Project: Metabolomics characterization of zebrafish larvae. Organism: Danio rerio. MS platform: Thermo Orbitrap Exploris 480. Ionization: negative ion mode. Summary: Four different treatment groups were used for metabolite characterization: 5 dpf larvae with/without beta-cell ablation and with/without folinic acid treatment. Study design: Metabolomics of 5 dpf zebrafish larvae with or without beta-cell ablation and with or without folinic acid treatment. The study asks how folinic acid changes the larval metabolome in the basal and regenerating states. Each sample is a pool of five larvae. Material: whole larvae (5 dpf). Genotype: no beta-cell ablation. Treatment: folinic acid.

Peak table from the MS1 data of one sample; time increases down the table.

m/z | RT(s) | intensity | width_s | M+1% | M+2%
814.797 | 553 | 1.0e5 | 4 | - | -
71.876 | 553 | 8.5e4 | 4 | - | -
772.770 | 553 | 8.2e4 | 8 | - | -
314.980 | 553 | 7.0e4 | 12 | - | -
829.815 | 553 | 6.6e4 | 4 | - | -
811.797 | 553 | 5.8e4 | 5 | - | -
728.879 | 553 | 5.4e4 | 6 | - | -
93.021 | 553 | 1.9e5 | 7 | - | -
312.933 | 553 | 1.7e5 | 8 | - | -
157.043 | 553 | 1.5e5 | 11 | - | -
342.925 | 553 | 1.3e5 | 11 | - | -
158.970 | 553 | 1.3e5 | 5 | - | -
156.941 | 553 | 1.2e5 | 4 | - | -
604.829 | 553 | 1.0e5 | 9 | - | -
121.016 | 553 | 1.0e5 | 14 | - | -
112.999 | 553 | 9.4e4 | 8 | - | -
616.885 | 553 | 8.8e4 | 9 | - | -
212.957 | 553 | 8.4e4 | 5 | - | -
156.973 | 553 | 7.5e4 | 7 | - | -
532.887 | 553 | 6.7e4 | 3 | - | -
293.919 | 553 | 6.4e4 | 11 | - | -
632.895 | 553 | 6.4e4 | 4 | - | -
142.020 | 553 | 6.3e4 | 3 | - | -
354.927 | 553 | 5.5e4 | 9 | - | -
136.027 | 553 | 5.3e4 | 8 | - | -
120.032 | 554 | 3.1e5 | 13 | - | -
114.980 | 554 | 1.3e5 | 10 | - | -
80.002 | 554 | 1.2e5 | 7 | - | -
201.025 | 554 | 1.0e5 | 3 | - | -
532.925 | 555 | 2.1e5 | 5 | - | -
452.901 | 555 | 1.8e5 | 9 | - | -
784.788 | 555 | 1.8e5 | 6 | - | -
688.810 | 555 | 1.6e5 | 5 | - | -
518.909 | 555 | 9.2e4 | 15 | - | -
574.818 | 555 | 8.6e4 | 9 | - | -
390.901 | 555 | 8.2e4 | 14 | - | -
112.015 | 555 | 7.3e4 | 9 | - | -
526.834 | 555 | 7.1e4 | 9 | - | -
868.750 | 555 | 6.1e4 | 6 | - | -
454.899 | 555 | 6.0e4 | 6 | - | -
396.894 | 555 | 5.7e4 | 9 | - | -
674.794 | 555 | 5.4e4 | 9 | - | -
292.924 | 555 | 9.2e4 | 11 | - | -
391.896 | 555 | 5.6e4 | 5 | - | -
88.004 | 556 | 1.8e5 | 10 | - | -
101.024 | 556 | 1.4e5 | 53 | - | -
113.036 | 556 | 5.3e4 | 6 | - | -
156.975 | 557 | 6.2e4 | 4 | - | -
296.919 | 559 | 1.8e5 | 20 | - | -
490.857 | 559 | 5.4e4 | 5 | - | -
201.017 | 559 | 4.3e5 | 12 | 10 | -
194.947 | 559 | 2.2e5 | 13 | - | -
294.903 | 559 | 1.1e5 | 11 | - | -
180.931 | 559 | 7.3e4 | 8 | - | -
396.971 | 559 | 5.8e4 | 3 | - | -
392.880 | 560 | 8.3e4 | 10 | - | -
112.986 | 561 | 1.1e5 | 3 | - | -
154.062 | 563 | 4.5e5 | 16 | - | -
420.932 | 563 | 2.0e5 | 7 | - | -
322.955 | 563 | 4.0e5 | 5 | 8 | 14
294.961 | 563 | 1.2e5 | 5 | - | -
392.938 | 563 | 1.0e5 | 5 | - | -
308.940 | 563 | 7.8e4 | 5 | - | -
112.986 | 564 | 3.8e5 | 3 | - | -
485.069 | 564 | 5.9e4 | 3 | - | -
474.941 | 564 | 5.6e4 | 4 | - | -
109.986 | 565 | 5.5e5 | 3 | - | -
404.958 | 565 | 2.7e5 | 7 | 12 | 20
516.951 | 565 | 1.5e5 | 5 | - | -
502.936 | 565 | 8.5e4 | 4 | - | -
319.956 | 565 | 6.2e4 | 6 | - | -
264.971 | 565 | 5.8e4 | 15 | - | -
196.983 | 565 | 5.7e4 | 10 | - | -
418.974 | 566 | 5.6e5 | 7 | 10 | 14
224.978 | 566 | 3.0e5 | 9 | - | -
376.963 | 566 | 1.2e5 | 5 | - | -
390.943 | 566 | 6.3e4 | 7 | - | -
292.966 | 566 | 1.5e5 | 8 | - | -
240.992 | 566 | 1.0e5 | 9 | - | -
598.954 | 566 | 7.9e4 | 5 | - | -
500.977 | 567 | 3.3e5 | 7 | 15 | -
582.980 | 567 | 1.9e5 | 6 | 16 | -
278.987 | 567 | 1.9e5 | 7 | - | -
486.962 | 567 | 1.5e5 | 8 | - | -
458.966 | 567 | 9.8e4 | 9 | - | -
308.979 | 567 | 7.0e4 | 8 | - | -
374.969 | 568 | 1.8e5 | 11 | - | -
404.998 | 568 | 1.6e5 | 7 | - | -
389.988 | 568 | 8.5e4 | 7 | - | -
732.971 | 568 | 5.5e4 | 5 | - | -
113.981 | 568 | 2.0e5 | 10 | - | -
262.976 | 568 | 6.8e4 | 10 | - | -
426.961 | 568 | 5.3e4 | 10 | - | -
568.964 | 569 | 1.2e5 | 8 | - | -
236.065 | 569 | 1.1e5 | 13 | - | -
508.964 | 569 | 9.6e4 | 5 | - | -
650.967 | 569 | 9.1e4 | 6 | - | -
658.955 | 569 | 7.2e4 | 7 | - | -
656.996 | 569 | 7.0e4 | 5 | - | -
746.986 | 569 | 6.5e4 | 4 | - | -
478.975 | 569 | 5.7e4 | 7 | - | -
358.995 | 570 | 5.9e5 | 8 | 9 | 53
181.009 | 570 | 5.8e5 | 5 | - | -
263.013 | 570 | 5.3e5 | 5 | - | -
345.016 | 570 | 5.1e5 | 5 | 8 | -
633.035 | 570 | 5.0e5 | 3 | 24 | -
288.008 | 570 | 4.9e5 | 5 | - | -
649.009 | 570 | 4.7e5 | 5 | 20 | 8
99.006 | 570 | 4.7e5 | 8 | - | -
552.990 | 570 | 4.4e5 | 5 | 15 | 6
440.998 | 570 | 3.3e5 | 7 | 10 | 72
619.019 | 570 | 3.2e5 | 3 | 17 | -
194.989 | 570 | 2.7e5 | 11 | - | -
427.019 | 570 | 2.6e5 | 5 | - | -
106.986 | 570 | 2.6e5 | 8 | - | -
178.973 | 570 | 2.5e5 | 16 | - | -
634.994 | 570 | 2.5e5 | 5 | - | -
523.001 | 570 | 2.3e5 | 3 | - | -
265.075 | 570 | 2.2e5 | 10 | - | -
370.011 | 570 | 2.1e5 | 5 | - | -
715.038 | 570 | 2.0e5 | 3 | 20 | -
331.000 | 570 | 1.8e5 | 5 | - | -
282.958 | 570 | 1.6e5 | 10 | - | -
538.975 | 570 | 1.6e5 | 5 | - | -
267.046 | 570 | 1.6e5 | 10 | - | -
664.983 | 570 | 1.6e5 | 6 | - | -
303.982 | 570 | 1.5e5 | 10 | - | -
509.022 | 570 | 1.5e5 | 5 | - | -
210.000 | 570 | 1.4e5 | 9 | - | -
260.976 | 570 | 1.4e5 | 5 | - | -
492.990 | 570 | 1.4e5 | 5 | - | -
349.049 | 570 | 1.4e5 | 10 | - | -
590.967 | 570 | 1.4e5 | 5 | - | -
364.961 | 570 | 1.4e5 | 5 | - | -
456.972 | 570 | 1.4e5 | 10 | - | -
385.985 | 570 | 1.4e5 | 6 | - | -
716.997 | 570 | 1.2e5 | 5 | - | -
239.997 | 570 | 1.2e5 | 10 | - | -
410.987 | 570 | 1.2e5 | 7 | - | -
701.022 | 570 | 1.2e5 | 5 | - | -
672.970 | 570 | 1.2e5 | 4 | - | -
292.002 | 570 | 1.1e5 | 5 | - | -
731.013 | 570 | 1.1e5 | 6 | - | -
431.052 | 570 | 1.1e5 | 7 | - | -
248.997 | 570 | 1.1e5 | 11 | - | -
428.977 | 570 | 1.1e5 | 5 | - | -
605.004 | 570 | 9.9e4 | 7 | - | -
168.028 | 570 | 9.7e4 | 12 | - | -
298.932 | 570 | 9.6e4 | 7 | - | -
620.978 | 570 | 9.5e4 | 5 | - | -
344.979 | 570 | 9.2e4 | 10 | - | -
110.981 | 570 | 9.1e4 | 12 | - | -
299.006 | 570 | 8.7e4 | 12 | - | -
335.034 | 570 | 8.7e4 | 8 | - | -
524.996 | 570 | 8.6e4 | 9 | - | -
754.973 | 570 | 8.5e4 | 5 | - | -
574.993 | 570 | 8.4e4 | 7 | - | -
355.995 | 570 | 8.3e4 | 5 | - | -
413.003 | 570 | 8.1e4 | 10 | - | -
273.992 | 570 | 8.1e4 | 7 | - | -
452.014 | 570 | 7.9e4 | 5 | - | -
390.983 | 570 | 7.8e4 | 7 | - | -
576.952 | 570 | 7.4e4 | 9 | - | -
380.935 | 570 | 7.3e4 | 7 | - | -
283.029 | 570 | 7.0e4 | 7 | - | -
164.957 | 570 | 6.5e4 | 17 | - | -
783.025 | 570 | 6.0e4 | 4 | - | -
191.989 | 570 | 5.8e4 | 10 | - | -
554.948 | 570 | 5.6e4 | 5 | - | -
495.006 | 570 | 5.4e4 | 7 | - | -
502.976 | 570 | 5.4e4 | 8 | - | -
83.025 | 571 | 4.0e5 | 5 | - | -
106.041 | 571 | 2.5e5 | 3 | - | -
95.025 | 571 | 1.6e5 | 22 | - | -
109.041 | 571 | 1.6e5 | 3 | - | -
92.025 | 571 | 9.8e4 | 5 | - | -
91.030 | 571 | 8.3e4 | 24 | - | -
114.020 | 571 | 7.2e4 | 10 | - | -
94.005 | 571 | 5.5e4 | 6 | - | -
127.997 | 572 | 5.5e5 | 5 | - | -
141.011 | 572 | 1.6e5 | 9 | - | -
129.006 | 572 | 6.7e4 | 11 | - | -
98.025 | 573 | 1.9e5 | 5 | - | -
346.974 | 574 | 7.4e4 | 13 | - | -
86.025 | 574 | 6.5e4 | 14 | - | -
221.031 | 574 | 1.8e5 | 4 | - | -
166.994 | 574 | 7.9e4 | 14 | - | -
222.050 | 574 | 6.6e4 | 6 | - | -
99.006 | 575 | 4.0e5 | 7 | - | -
171.027 | 575 | 2.9e5 | 6 | - | -
179.038 | 575 | 2.1e5 | 6 | - | -
119.017 | 575 | 8.4e4 | 12 | - | -
84.991 | 575 | 7.3e4 | 17 | - | -
165.022 | 575 | 5.7e4 | 8 | - | -
96.970 | 576 | 4.6e5 | 16 | - | -
202.066 | 577 | 5.7e4 | 28 | - | -
121.030 | 579 | 2.8e5 | 35 | - | -
134.047 | 579 | 1.4e5 | 7 | - | -
142.975 | 579 | 5.4e5 | 17 | 5 | -
119.035 | 579 | 2.8e5 | 7 | - | -
